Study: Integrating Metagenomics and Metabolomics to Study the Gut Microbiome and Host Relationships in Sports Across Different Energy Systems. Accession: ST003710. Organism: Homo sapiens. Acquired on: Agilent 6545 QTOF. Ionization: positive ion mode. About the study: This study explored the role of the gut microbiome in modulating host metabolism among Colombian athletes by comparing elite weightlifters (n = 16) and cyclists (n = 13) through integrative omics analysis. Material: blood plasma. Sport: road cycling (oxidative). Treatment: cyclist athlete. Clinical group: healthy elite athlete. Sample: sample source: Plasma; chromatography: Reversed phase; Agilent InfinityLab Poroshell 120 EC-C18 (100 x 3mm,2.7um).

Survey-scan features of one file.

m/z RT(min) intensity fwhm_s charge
202.873 19.64 1.4e3 37 -
480.765 19.65 1.9e3 32 -
118.954 19.65 1.6e3 30 -
88.982 19.65 1.4e3 27 -
191.873 19.67 1.3e3 11 -
81.947 19.69 4.0e3 19 -
83.940 19.69 1.6e3 27 -
180.888 19.72 1.4e3 12 -
90.974 19.74 2.5e3 31 -
106.953 19.77 1.4e3 37 -
90.957 19.85 4.2e3 38 -
89.950 19.85 1.5e3 37 -
121.063 19.92 1.6e3 44 -
93.984 19.95 2.8e3 22 -
105.945 20.33 1.5e3 45 -
167.916 20.33 1.3e3 5 -
87.945 20.48 1.5e3 7 -
67.998 20.54 1.6e3 6 -
93.956 20.54 1.5e3 13 -
222.113 20.54 1.3e3 9 -
79.006 20.58 1.4e3 118 -
84.938 20.59 1.4e3 15 -
72.946 20.61 5.3e3 10 -
170.914 20.64 1.6e3 9 -
112.956 20.74 1.4e3 5 -
100.932 20.84 1.5e3 9 -
100.945 20.89 1.3e3 10 -
72.946 21.01 4.6e3 12 -
102.947 21.06 1.7e3 10 -
168.925 21.11 1.4e3 16 -
74.953 21.15 1.5e3 8 -
121.072 21.25 1.4e3 64 -
102.092 21.27 1.3e3 15 -
72.946 21.45 4.2e3 36 -
100.949 21.73 1.4e3 11 -
156.974 21.73 1.3e3 28 -
84.938 21.81 1.3e3 7 -
75.974 21.88 1.8e3 10 -
